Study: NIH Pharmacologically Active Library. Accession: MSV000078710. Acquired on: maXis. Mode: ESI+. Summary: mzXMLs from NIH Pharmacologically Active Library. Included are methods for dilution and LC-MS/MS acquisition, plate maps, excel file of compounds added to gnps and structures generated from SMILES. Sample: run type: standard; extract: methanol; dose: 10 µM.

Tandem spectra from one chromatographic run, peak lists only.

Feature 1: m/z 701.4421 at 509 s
         idx         mass     I(rel) %
           1     185.1084           11
           2     256.1309           12
           3     274.1441           15
           4     275.1464           11
           5     284.1248            9
           6     320.1494           22
           7     416.2074           11
           8     640.4494           24
           9     641.4663            9
          10     701.4320          100

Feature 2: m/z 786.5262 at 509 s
         idx         mass     I(rel) %
           1     122.0960           67
           2     254.1520           35
           3     272.1646           56
           4     279.0903           84
           5     297.0958           48
           6     300.1624           85
           7     346.1642          100
           8     554.3450           52
           9     614.3585           47
          10     727.4856           44

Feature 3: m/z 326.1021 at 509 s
         idx         mass     I(rel) %
           1     184.1093           34
           2     242.8092           19
           3     245.8517           19
           4     267.0453           29
           5     268.0522           39
           6     269.0542           29
           7     285.0684           63
           8     286.0659           27
           9     296.0503          100
          10     311.0714           53

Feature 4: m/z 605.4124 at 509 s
         idx         mass     I(rel) %
           1     225.0804           33
           2     280.1071           49
           3     295.1334           64
           4     296.1340           49
           5     312.0787          100
           6     313.0836           86
           7     314.0844           60
           8     329.1049           40
           9     602.4323           53
          10     603.4362           46

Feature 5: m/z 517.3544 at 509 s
         idx         mass     I(rel) %
           1     184.8825           19
           2     201.1316           16
           3     251.0477          100
           4     307.1048           46
           5     315.3037           19
           6     358.2715           17
           7     363.1687           48
           8     407.2419           26
           9     420.2365           19
          10     515.4293           19

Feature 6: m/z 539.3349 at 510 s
         idx         mass     I(rel) %
           1     218.1593           18
           2     283.2568           18
           3     284.2962           15
           4     441.2188           47
           5     497.2751          100
           6     498.2783           49
           7     537.2888           15
           8     537.3386           18
           9     537.3834           19
          10     537.3904           17

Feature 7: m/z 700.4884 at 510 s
         idx         mass     I(rel) %
           1     146.0725           80
           2     201.1252           64
           3     246.1488           62
           4     274.1442          100
           5     292.1562           62
           6     320.1495           73
           7     528.3089           85
           8     588.3486           72
           9     640.4568           99
          10     641.4487           65

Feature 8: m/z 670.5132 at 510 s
         idx         mass     I(rel) %
           1     209.9395           24
           2     214.1243           28
           3     301.1500           23
           4     334.1203           39
           5     446.2563           64
           6     447.2637           40
           7     558.3765          100
           8     559.3660           25
           9     667.9649           25
          10     668.4326           25

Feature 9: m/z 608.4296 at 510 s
         idx         mass     I(rel) %
           1     149.0518           29
           2     239.0929           46
           3     250.1710           30
           4     268.9679           37
           5     281.0640           40
           6     284.9996           31
           7     521.3077           32
           8     545.3897           43
           9     605.4243           68
          10     606.4026          100

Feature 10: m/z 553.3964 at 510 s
         idx         mass     I(rel) %
           1     153.0580           77
           2     181.0464          100
           3     186.9341           52
           4     246.0267           53
           5     313.1833           68
           6     314.1882           64
           7     382.3125           52
           8     550.6306           86
           9     551.3641           72
          10     551.6218           75

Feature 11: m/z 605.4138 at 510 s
         idx         mass     I(rel) %
           1     225.0798           29
           2     295.1337           70
           3     296.1342           55
           4     297.1317           30
           5     312.0793           89
           6     313.0851           39
           7     314.0785          100
           8     327.1031           38
           9     328.1058           34
          10     329.1010           54

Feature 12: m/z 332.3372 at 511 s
         idx         mass     I(rel) %
           1      91.0553           51
           2     102.0515           31
           3     109.9724           33
           4     124.0725           34
           5     132.8323           29
           6     171.1146           25
           7     240.2718          100
           8     241.2720           26
           9     317.1656           25
          10     330.2820           26

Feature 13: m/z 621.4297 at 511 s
         idx         mass     I(rel) %
           1     112.1179           58
           2     137.1285           56
           3     223.7744           55
           4     274.1630           55
           5     311.2927           77
           6     362.1777           62
           7     406.2227           54
           8     528.4940           58
           9     577.3023           55
          10     619.3992          100

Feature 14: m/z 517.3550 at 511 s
         idx         mass     I(rel) %
           1     109.0726           19
           2     125.0543           20
           3     175.1527           19
           4     182.0493           27
           5     195.7906           21
           6     311.2635           18
           7     323.1698           17
           8     407.2389          100
           9     408.2448           20
          10     515.3473           20

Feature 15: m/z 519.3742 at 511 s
         idx         mass     I(rel) %
           1     107.0884           14
           2     149.1363           14
           3     155.0266           14
           4     290.3011           14
           5     407.2401          100
           6     408.2383           19
           7     415.0878           15
           8     464.3145           15
           9     473.2473           15
          10     517.3685           22

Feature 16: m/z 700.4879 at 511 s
         idx         mass     I(rel) %
           1     229.1261           13
           2     256.1304           14
           3     274.1414           20
           4     320.1480           34
           5     479.2578           13
           6     528.3285           15
           7     529.3361           16
           8     588.3463           28
           9     640.4551           29
          10     700.4792          100

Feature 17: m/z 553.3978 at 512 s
         idx         mass     I(rel) %
           1     107.0740           58
           2     156.0741           55
           3     181.0546           54
           4     228.1786           56
           5     313.1794           63
           6     315.1665           59
           7     316.2733           54
           8     550.6287          100
           9     551.4126           87
          10     551.6214           65

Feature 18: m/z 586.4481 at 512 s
         idx         mass     I(rel) %
           1     230.0966           19
           2     306.1244           26
           3     307.1323           18
           4     362.1881           55
           5     363.1861           19
           6     418.2529           62
           7     419.2543           32
           8     474.3131          100
           9     475.3128           49
          10     530.3681           20

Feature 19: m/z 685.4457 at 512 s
         idx         mass     I(rel) %
           1     175.9546           22
           2     181.0466           20
           3     482.1211           18
           4     519.3625           29
           5     552.3672           29
           6     612.4388           21
           7     629.3945           21
           8     682.7961           20
           9     683.4312           32
          10     685.4362          100

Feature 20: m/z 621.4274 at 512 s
         idx         mass     I(rel) %
           1     108.0876           20
           2     122.1007           20
           3     193.0766           24
           4     206.1590           23
           5     252.1236           21
           6     282.0792           19
           7     497.3099           22
           8     530.4637           21
           9     619.3961           40
          10     621.4184          100

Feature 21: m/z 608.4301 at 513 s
         idx         mass     I(rel) %
           1     149.0444           87
           2     225.0408           86
           3     282.0553           57
           4     285.0177          100
           5     355.0776           83
           6     519.8951           62
           7     523.2724           59
           8     547.3914           70
           9     603.9809           62
          10     605.4191           57

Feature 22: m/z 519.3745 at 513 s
         idx         mass     I(rel) %
           1     244.7701           12
           2     294.8488           14
           3     295.1055           20
           4     393.8903           14
           5     407.2366          100
           6     408.2492           17
           7     409.2379           21
           8     414.3253           12
           9     463.3048           18
          10     517.3676           22

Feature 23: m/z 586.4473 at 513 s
         idx         mass     I(rel) %
           1     306.1209           30
           2     362.1877           77
           3     363.1903           16
           4     364.1930           14
           5     418.2517           94
           6     419.2531           33
           7     474.3132          100
           8     475.3165           43
           9     530.3744           34
          10     531.3779           33

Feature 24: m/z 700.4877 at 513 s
         idx         mass     I(rel) %
           1     226.9483           52
           2     228.1380           63
           3     302.1276           69
           4     320.1481           48
           5     474.3254           49
           6     528.3262           86
           7     588.3263           89
           8     591.3857           60
           9     640.4473          100
          10     641.4550           48

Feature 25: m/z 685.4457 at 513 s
         idx         mass     I(rel) %
           1     117.0840           55
           2     150.0977           58
           3     225.8931           74
           4     362.1851           57
           5     519.3705           77
           6     530.3703           68
           7     562.4454           58
           8     610.0613           59
           9     683.4219          100
          10     683.4595           78

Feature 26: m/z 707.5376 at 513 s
         idx         mass     I(rel) %
           1     122.0970          100
           2     123.0933           22
           3     356.0623           16
           4     362.1908           19
           5     418.2462           16
           6     474.3145           58
           7     530.3779           35
           8     586.4416           15
           9     661.4428           16
          10     704.4972           25

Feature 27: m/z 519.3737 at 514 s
         idx         mass     I(rel) %
           1     129.0564           16
           2     209.0782           20
           3     240.9553           16
           4     243.9365           20
           5     279.1219           16
           6     407.2487          100
           7     460.7999           16
           8     499.2924           16
           9     517.3738           32
          10     517.4249           17

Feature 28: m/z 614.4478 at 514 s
         idx         mass     I(rel) %
           1     110.8486           19
           2     149.0317           20
           3     154.0838           19
           4     390.1909           21
           5     448.2827           19
           6     502.3143          100
           7     503.3198           26
           8     601.0648           21
           9     611.4187           38
          10     611.4417           20

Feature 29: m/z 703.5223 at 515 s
         idx         mass     I(rel) %
           1     122.0973          100
           2     226.9490           26
           3     460.3173           23
           4     474.3096           26
           5     479.2547           24
           6     591.3921           27
           7     592.3906           27
           8     640.4592           34
           9     700.4646           72
          10     701.4672           78

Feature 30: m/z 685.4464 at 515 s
         idx         mass     I(rel) %
           1     111.1149           52
           2     155.8031           54
           3     197.0766           53
           4     255.9299           53
           5     403.8955           55
           6     468.7937           53
           7     493.3288           56
           8     586.4418           55
           9     682.9758           54
          10     683.4459          100

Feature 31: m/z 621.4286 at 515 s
         idx         mass     I(rel) %
           1     235.0582           61
           2     240.9623           54
           3     311.2974           52
           4     409.1360           45
           5     411.1392           42
           6     577.3167           71
           7     578.3298           69
           8     579.3293           48
           9     597.3815           43
          10     619.3865          100

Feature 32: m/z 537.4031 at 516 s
         idx         mass     I(rel) %
           1     129.9874            8
           2     155.0587            8
           3     203.1834           12
           4     279.2283            8
           5     281.0705            7
           6     318.7960           12
           7     349.8385            8
           8     494.3461            7
           9     500.2758            8
          10     537.3965          100

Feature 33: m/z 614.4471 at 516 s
         idx         mass     I(rel) %
           1      85.9389           32
           2     240.9603           71
           3     262.2183           29
           4     316.1140           36
           5     355.7787           31
           6     391.1855           55
           7     409.1362           30
           8     502.3101          100
           9     577.3392           32
          10     597.4108           28

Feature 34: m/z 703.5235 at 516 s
         idx         mass     I(rel) %
           1     122.0951           20
           2     362.1944           11
           3     375.1840           12
           4     479.2556           19
           5     591.3872           14
           6     591.4617            9
           7     592.3942           12
           8     700.4766           13
           9     701.4893           15
          10     703.5137          100

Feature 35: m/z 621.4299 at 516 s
         idx         mass     I(rel) %
           1     189.0518           41
           2     240.9607           92
           3     242.9597          100
           4     315.0502           39
           5     409.1455           91
           6     537.3961           40
           7     577.3353           59
           8     578.3452           39
           9     579.3182           35
          10     619.4188           58

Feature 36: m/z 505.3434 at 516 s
         idx         mass     I(rel) %
           1     115.0151           20
           2     136.0492           17
           3     235.0937           17
           4     273.9456           29
           5     287.1459           20
           6     291.1494           19
           7     306.1895           20
           8     346.7815           22
           9     503.3184           23
          10     505.3372          100

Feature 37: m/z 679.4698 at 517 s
         idx         mass     I(rel) %
           1     191.0658           99
           2     209.0874           63
           3     212.0674           71
           4     279.1339           89
           5     418.2606          100
           6     447.2888           69
           7     471.2446           66
           8     676.4918           69
           9     677.4420           71
          10     677.4844           69

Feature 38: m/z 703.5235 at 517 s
         idx         mass     I(rel) %
           1     216.9263           23
           2     367.1454           26
           3     459.3293           26
           4     479.2626           58
           5     591.3810          100
           6     592.3939           31
           7     630.3528           21
           8     664.3486           23
           9     700.4639           35
          10     701.4988           63

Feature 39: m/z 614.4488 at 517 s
         idx         mass     I(rel) %
           1     178.9023           22
           2     240.9617           70
           3     315.0601           29
           4     355.0650           24
           5     409.1446           60
           6     502.3141           44
           7     503.3032           27
           8     577.3290           86
           9     612.9014           33
          10     614.4403          100

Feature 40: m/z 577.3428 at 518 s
         idx         mass     I(rel) %
           1     158.1170           21
           2     168.9403           61
           3     170.9386           33
           4     186.9525           40
           5     240.9591          100
           6     241.9602           30
           7     242.9578           37
           8     410.1483           27
           9     411.1431           24
          10     575.3799           30

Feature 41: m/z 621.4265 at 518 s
         idx         mass     I(rel) %
           1     168.9357           22
           2     240.9595           82
           3     242.9549           71
           4     409.1495           45
           5     411.1427           33
           6     537.3889           30
           7     577.3337           35
           8     578.3298           28
           9     619.4103           31
          10     621.4178          100

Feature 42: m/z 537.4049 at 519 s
         idx         mass     I(rel) %
           1      91.8987           38
           2     116.8926           41
           3     178.1314           38
           4     251.0502           37
           5     369.2073          100
           6     370.2079           51
           7     371.2102           44
           8     468.6518           36
           9     534.3303           37
          10     535.3875           42

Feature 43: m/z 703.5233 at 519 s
         idx         mass     I(rel) %
           1     275.1230           16
           2     417.2763           18
           3     461.2381           24
           4     479.2626           49
           5     575.7210           16
           6     591.3861          100
           7     592.3824           26
           8     700.4624           23
           9     701.4160           17
          10     701.4506           24

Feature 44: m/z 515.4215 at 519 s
         idx         mass     I(rel) %
           1      89.0088           28
           2     115.0198           47
           3     143.0146          100
           4     200.1424           22
           5     250.0956           24
           6     290.0706           21
           7     363.1635           28
           8     390.8395           21
           9     464.5504           22
          10     513.4107           44

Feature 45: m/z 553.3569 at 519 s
         idx         mass     I(rel) %
           1     260.1855           13
           2     441.2149           33
           3     442.2195           30
           4     481.2824           14
           5     497.2793          100
           6     498.2816           54
           7     550.6255           16
           8     551.3478           19
           9     551.4071           15
          10     551.6367           41

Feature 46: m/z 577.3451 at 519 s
         idx         mass     I(rel) %
           1     168.9393           19
           2     186.9501           47
           3     200.9400           20
           4     222.9465           20
           5     240.9588          100
           6     242.9537           32
           7     409.1426           22
           8     574.4133           20
           9     575.4083           31
          10     575.5096           20

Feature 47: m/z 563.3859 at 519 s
         idx         mass     I(rel) %
           1     200.8526           13
           2     244.1325           15
           3     276.1176           13
           4     282.2899           12
           5     310.3129           12
           6     322.7051           12
           7     415.9560           12
           8     443.3327           12
           9     561.3888           22
          10     563.3794          100

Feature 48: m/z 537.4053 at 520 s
         idx         mass     I(rel) %
           1     256.8319           17
           2     276.1382           16
           3     318.7913           16
           4     330.1845           16
           5     358.9039           17
           6     369.1654           17
           7     369.2073          100
           8     370.2140           26
           9     385.1041           16
          10     534.7950           20

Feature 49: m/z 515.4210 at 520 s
         idx         mass     I(rel) %
           1      89.0083           13
           2      89.0215           15
           3     103.8589           11
           4     105.0025           30
           5     115.0211           52
           6     118.1439           11
           7     133.0356           16
           8     141.9456           11
           9     143.0160          100
          10     206.7623           13

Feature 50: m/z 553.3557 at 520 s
         idx         mass     I(rel) %
           1     181.2019           20
           2     227.8539           21
           3     315.2123           24
           4     441.2170           36
           5     442.2151           30
           6     494.7092           20
           7     497.2803          100
           8     498.2807           66
           9     550.6187           30
          10     551.3515           39

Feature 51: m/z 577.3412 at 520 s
         idx         mass     I(rel) %
           1     149.0852           21
           2     168.9409           39
           3     222.9572           24
           4     240.9593          100
           5     242.9599           32
           6     409.1466           45
           7     411.1455           21
           8     465.3185           21
           9     561.3610           22
          10     577.3456           25

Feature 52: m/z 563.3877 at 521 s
         idx         mass     I(rel) %
           1      93.0681           43
           2     122.1073           49
           3     144.9826           44
           4     282.2719           65
           5     308.7021           42
           6     327.3517           45
           7     379.1438           48
           8     486.7029           43
           9     560.2769           52
          10     561.3841          100

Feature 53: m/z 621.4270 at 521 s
         idx         mass     I(rel) %
           1     240.9583           92
           2     242.9559          100
           3     409.1471           29
           4     411.1490           34
           5     577.3368           70
           6     579.3301           40
           7     580.3359           26
           8     619.3951           30
           9     619.4952           24
          10     621.4190           90

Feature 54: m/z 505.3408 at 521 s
         idx         mass     I(rel) %
           1     124.1124           13
           2     137.1309           17
           3     147.1209           18
           4     155.0935           15
           5     158.0996           13
           6     255.7963           15
           7     361.0425           15
           8     423.2576           15
           9     467.3202           20
          10     505.3345          100

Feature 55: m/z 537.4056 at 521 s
         idx         mass     I(rel) %
           1      91.0041           30
           2     188.0653           26
           3     267.1238           27
           4     270.0823           27
           5     369.2053          100
           6     370.1977           38
           7     370.2193           30
           8     473.9707           27
           9     479.7511           26
          10     535.4752           28

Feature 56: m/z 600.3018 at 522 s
         idx         mass     I(rel) %
           1     180.0472            3
           2     280.1065            6
           3     295.1304           10
           4     297.0560            4
           5     312.0803          100
           6     313.0833           25
           7     314.0763            8
           8     326.0958           20
           9     327.1045           51
          10     328.1075           13

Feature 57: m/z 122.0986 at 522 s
         idx         mass     I(rel) %
           1      93.0605           24
           2     102.0616           18
           3     104.0436           16
           4     105.0448           32
           5     106.0646           39
           6     107.0731          100
           7     108.0752           50

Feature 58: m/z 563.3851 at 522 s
         idx         mass     I(rel) %
           1     146.1064           45
           2     155.0316           50
           3     270.2393           40
           4     272.8894           43
           5     282.2836           40
           6     291.1631           43
           7     444.3013           49
           8     465.9800           45
           9     561.3536          100
          10     561.3901           43

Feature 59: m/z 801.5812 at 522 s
         idx         mass     I(rel) %
           1     180.9498           32
           2     200.1143           32
           3     543.3635           91
           4     543.8729           73
           5     544.8712           91
           6     749.3931           33
           7     750.3594           46
           8     798.5899          100
           9     799.5394           45
          10     799.5815           36

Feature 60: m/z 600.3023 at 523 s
         idx         mass     I(rel) %
           1     180.0479            3
           2     280.1088            8
           3     295.1328            7
           4     297.0572            5
           5     312.0819          100
           6     313.0841           20
           7     314.0780            8
           8     326.0960           10
           9     327.1042           29
          10     328.1069            8

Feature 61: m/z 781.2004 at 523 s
         idx         mass     I(rel) %
           1     122.1004          100
           2     129.9897           77
           3     219.1660           55
           4     270.1772           53
           5     284.9983           83
           6     303.1708           58
           7     356.0655           77
           8     360.0323           58
           9     778.5150           65
          10     779.4924           64

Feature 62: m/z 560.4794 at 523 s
         idx         mass     I(rel) %
           1     109.0976           49
           2     123.1123           57
           3     133.1056           78
           4     186.1026           59
           5     215.0809           72
           6     229.0845          100
           7     425.3938           50
           8     524.5306           53
           9     557.4291           71
          10     558.4415           91

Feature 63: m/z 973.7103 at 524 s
         idx         mass     I(rel) %
           1     209.9772           69
           2     289.1039           72
           3     351.1081           67
           4     399.2097           63
           5     470.2259           74
           6     501.3171           88
           7     913.6385          100
           8     969.7130           62
           9     970.7103           74
          10     971.6992           79

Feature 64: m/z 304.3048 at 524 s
         idx         mass     I(rel) %
           1     116.0505           62
           2     126.9735           46
           3     144.0448           57
           4     176.0389           95
           5     177.0279           40
           6     194.9672           50
           7     212.2374          100
           8     224.9675           44
           9     259.1527           61
          10     301.8838           80

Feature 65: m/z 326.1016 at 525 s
         idx         mass     I(rel) %
           1     212.1471           18
           2     268.0547           27
           3     269.0515           16
           4     278.0854           17
           5     285.0695           27
           6     296.0512          100
           7     297.0547           26
           8     310.0629           32
           9     311.0717           61
          10     312.0795           30

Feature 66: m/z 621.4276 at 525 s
         idx         mass     I(rel) %
           1     170.9342           19
           2     240.9594           67
           3     242.9594           67
           4     409.1453           28
           5     411.1437           18
           6     577.3364           17
           7     578.3361           26
           8     579.3348           48
           9     619.3876           17
          10     621.4210          100

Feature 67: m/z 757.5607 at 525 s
         idx         mass     I(rel) %
           1     166.1320           83
           2     184.1149           81
           3     253.0756           58
           4     307.1723           79
           5     327.0096           60
           6     438.2764           60
           7     537.3939           74
           8     609.8307           60
           9     754.4449           68
          10     755.4764          100

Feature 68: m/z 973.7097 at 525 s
         idx         mass     I(rel) %
           1     189.0573           55
           2     231.1554           58
           3     269.0809           64
           4     277.1138           85
           5     287.0869           98
           6     333.0985           90
           7     351.1371          100
           8     537.3691           56
           9     954.9562           61
          10     971.7399           61

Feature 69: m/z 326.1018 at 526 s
         idx         mass     I(rel) %
           1     259.0274           18
           2     267.0410           22
           3     268.0527           48
           4     285.0642           43
           5     286.0765           20
           6     296.0491          100
           7     297.0529           27
           8     310.0685           28
           9     311.0718           63
          10     312.0814           22

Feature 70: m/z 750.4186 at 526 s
         idx         mass     I(rel) %
           1     145.0111           10
           2     174.1242           10
           3     380.1421           11
           4     693.3431           16
           5     694.3600           20
           6     695.3463           27
           7     709.3760          100
           8     710.3786           48
           9     711.3791           45
          10     712.3815           23

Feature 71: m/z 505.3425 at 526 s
         idx         mass     I(rel) %
           1      96.0854           80
           2     123.1209          100
           3     233.1778           84
           4     256.1749           84
           5     280.1533           78
           6     436.2283           87
           7     456.3414           93
           8     465.3221          100
           9     502.5391           91
          10     503.3176           89

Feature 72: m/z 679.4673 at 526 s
         idx         mass     I(rel) %
           1     128.8732           13
           2     145.0687           15
           3     163.0814           13
           4     181.0471           22
           5     235.0446           14
           6     495.2560           15
           7     607.4094           15
           8     676.4526           19
           9     677.4592           28
          10     679.4653          100

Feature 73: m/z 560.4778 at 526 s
         idx         mass     I(rel) %
           1     154.0811          100
           2     259.9540           94
           3     278.1813           92
           4     281.1602           98
           5     285.9998           85
           6     379.2285           94
           7     531.2973           88
           8     548.7377           85
           9     557.4448           94
          10     558.4462           92

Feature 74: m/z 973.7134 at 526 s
         idx         mass     I(rel) %
           1     260.0920           50
           2     261.1097           49
           3     287.0906           46
           4     305.1031           66
           5     333.0944          100
           6     351.1049           69
           7     353.1066           43
           8     747.4579           70
           9     861.5693           74
          10     971.6091           64

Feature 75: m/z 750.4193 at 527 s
         idx         mass     I(rel) %
           1     653.3004           13
           2     655.3153            9
           3     693.3481           40
           4     694.3564            9
           5     695.3441           22
           6     696.3456           10
           7     709.3804          100
           8     710.3814           56
           9     711.3784           38
          10     712.3821           32

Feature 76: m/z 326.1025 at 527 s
         idx         mass     I(rel) %
           1     185.1180           20
           2     219.0007           16
           3     258.0323           16
           4     268.0591           18
           5     268.2077           16
           6     269.0535           17
           7     284.1417           16
           8     296.0448           53
           9     297.0459           19
          10     311.0711          100

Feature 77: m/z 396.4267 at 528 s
         idx         mass     I(rel) %
           1     124.1079           33
           2     130.1545          100
           3     131.1562           31
           4     135.1129           33
           5     187.1082           32
           6     197.1100           39
           7     231.1976           31
           8     340.3592           57
           9     341.3621           32
          10     378.1790           40

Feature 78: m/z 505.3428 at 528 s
         idx         mass     I(rel) %
           1     121.0998           58
           2     240.0847           64
           3     278.1714           64
           4     322.1400           58
           5     343.1659           70
           6     375.4553           68
           7     421.2166           62
           8     503.3097           86
           9     503.3694          100
          10     503.4230           88

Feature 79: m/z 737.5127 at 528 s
         idx         mass     I(rel) %
           1     151.1455           25
           2     184.1066           26
           3     368.3738           24
           4     391.2325           31
           5     575.4337           30
           6     641.4542           24
           7     734.5218           52
           8     735.4896          100
           9     735.6115           36
          10     737.5059           88

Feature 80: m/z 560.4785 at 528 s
         idx         mass     I(rel) %
           1     175.1579           77
           2     221.0791           72
           3     225.1160           72
           4     256.1495          100
           5     305.1731           77
           6     331.1722           82
           7     437.2766           87
           8     502.3653           75
           9     558.4626           93
          10     558.6051           73

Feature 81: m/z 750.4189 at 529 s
         idx         mass     I(rel) %
           1     631.4242            7
           2     655.3192            7
           3     693.3467           29
           4     694.3610           13
           5     695.3500           19
           6     709.3768          100
           7     710.3804           51
           8     711.3792           54
           9     712.3829           31
          10     713.3854           11

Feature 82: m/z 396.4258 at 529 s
         idx         mass     I(rel) %
           1     100.9645           64
           2     134.0852           43
           3     140.9110           58
           4     201.8207           45
           5     224.1438           44
           6     229.7983           48
           7     267.2891           44
           8     271.1654           44
           9     340.3562          100
          10     341.3565           79

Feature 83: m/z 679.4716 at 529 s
         idx         mass     I(rel) %
           1     147.1181           62
           2     226.2101           64
           3     440.1860           94
           4     455.2080          100
           5     496.2587           65
           6     538.4176           64
           7     562.0626           57
           8     677.1901           89
           9     677.3533           62
          10     677.4313           89

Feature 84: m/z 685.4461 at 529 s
         idx         mass     I(rel) %
           1     155.0584           49
           2     256.1301           42
           3     283.2664           51
           4     305.1867           46
           5     355.2039           50
           6     545.3439           60
           7     563.4412           44
           8     655.9408           48
           9     683.3831           43
          10     683.4338          100

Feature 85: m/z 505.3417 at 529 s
         idx         mass     I(rel) %
           1     135.1220           57
           2     158.1042           57
           3     254.2352           69
           4     287.1351           54
           5     310.0913           69
           6     345.3554           58
           7     453.4376          100
           8     463.2890           57
           9     465.3094           55
          10     503.3145           88

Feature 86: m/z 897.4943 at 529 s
         idx         mass     I(rel) %
           1     107.0463           63
           2     149.0573           55
           3     163.1072           78
           4     415.1704           65
           5     471.2394           39
           6     563.2269          100
           7     619.2646           49
           8     675.3326           35
           9     676.3517           33
          10     855.3545           36

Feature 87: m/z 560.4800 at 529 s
         idx         mass     I(rel) %
           1     109.0994           71
           2     160.1957           65
           3     177.0170           71
           4     199.1633           77
           5     222.2019           94
           6     364.2557           66
           7     369.2029           71
           8     516.3474           66
           9     557.4339          100
          10     558.3647           71

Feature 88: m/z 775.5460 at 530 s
         idx         mass     I(rel) %
           1     307.2136           82
           2     376.1803           97
           3     379.1391           82
           4     383.1335           92
           5     645.7302           88
           6     664.4215           85
           7     701.4112           85
           8     706.4594           87
           9     716.7964          100
          10     771.5141           85

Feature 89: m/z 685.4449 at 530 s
         idx         mass     I(rel) %
           1     111.1169           38
           2     201.0751           38
           3     367.1790           44
           4     487.2554           42
           5     570.8306           41
           6     603.4120           38
           7     621.4178           45
           8     629.3713           66
           9     682.4860           37
          10     683.4093          100

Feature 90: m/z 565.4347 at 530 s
         idx         mass     I(rel) %
           1     107.0491           13
           2     122.0954           14
           3     155.1105           14
           4     283.2772           16
           5     459.9537           12
           6     496.2722           13
           7     527.8392           14
           8     562.3223           14
           9     562.4545           11
          10     563.3729          100

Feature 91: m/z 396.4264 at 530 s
         idx         mass     I(rel) %
           1      61.9834           49
           2     130.1563          100
           3     134.0576           58
           4     170.1914           52
           5     184.1065           48
           6     196.1108           56
           7     229.1592           50
           8     280.1699           48
           9     341.3468           50
          10     379.6548           60

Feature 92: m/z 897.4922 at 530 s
         idx         mass     I(rel) %
           1     107.0468           72
           2     239.1541           29
           3     537.3946           28
           4     563.2278           57
           5     617.3869           38
           6     619.2845          100
           7     620.2870           36
           8     675.3577           50
           9     732.4250           33
          10     895.6164           60

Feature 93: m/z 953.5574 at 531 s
         idx         mass     I(rel) %
           1     107.0517           69
           2     163.1116          100
           3     201.0976           34
           4     415.1669           58
           5     563.2299           79
           6     564.2269           85
           7     619.2874           77
           8     620.2873           32
           9     675.3428           60
          10     731.4192           35

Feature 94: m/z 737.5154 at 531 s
         idx         mass     I(rel) %
           1     181.0863           17
           2     227.1991           16
           3     228.0969           17
           4     251.1412           18
           5     715.3587           20
           6     734.5052           17
           7     734.5514           20
           8     735.1630           26
           9     735.4896           29
          10     737.5074          100

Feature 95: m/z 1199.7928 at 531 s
         idx         mass     I(rel) %
           1     203.1405           68
           2     219.1733          100
           3     319.1284           68
           4     539.3973           63
           5     729.2982           51
           6     732.4004           53
           7     899.6137           53
           8     921.5936           63
           9     922.5453           78
          10     922.5937           54

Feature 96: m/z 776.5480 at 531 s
         idx         mass     I(rel) %
           1      94.0613           44
           2     165.0919           46
           3     335.2191           52
           4     409.7679           47
           5     480.8143           48
           6     495.2706           48
           7     554.8339           58
           8     752.7348           55
           9     773.5939           44
          10     776.5449          100

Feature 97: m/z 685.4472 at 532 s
         idx         mass     I(rel) %
           1     148.9783           45
           2     203.0899           48
           3     267.0327           41
           4     327.0965           52
           5     411.9391           44
           6     517.2581           49
           7     598.3354           45
           8     622.4136           58
           9     683.4372          100
          10     683.5486           53

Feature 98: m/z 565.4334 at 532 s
         idx         mass     I(rel) %
           1     206.0476           16
           2     227.2115           14
           3     271.1562           11
           4     282.2820           12
           5     309.3250           11
           6     310.2954           14
           7     377.2242           11
           8     523.4872           11
           9     545.8659           11
          10     563.3812          100

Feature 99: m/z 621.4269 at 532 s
         idx         mass     I(rel) %
           1     102.0918           12
           2     219.1719           12
           3     409.1359           12
           4     411.1548           14
           5     455.2121           13
           6     577.3311           24
           7     579.3415           11
           8     618.4340           16
           9     619.4226           14
          10     621.4232          100

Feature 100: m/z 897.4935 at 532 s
         idx         mass     I(rel) %
           1     163.1125          100
           2     164.1295           41
           3     185.1156           47
           4     415.1681           58
           5     563.2339           99
           6     564.2367           50
           7     619.3065           55
           8     668.4235           62
           9     840.5491           43
          10     895.5927           43
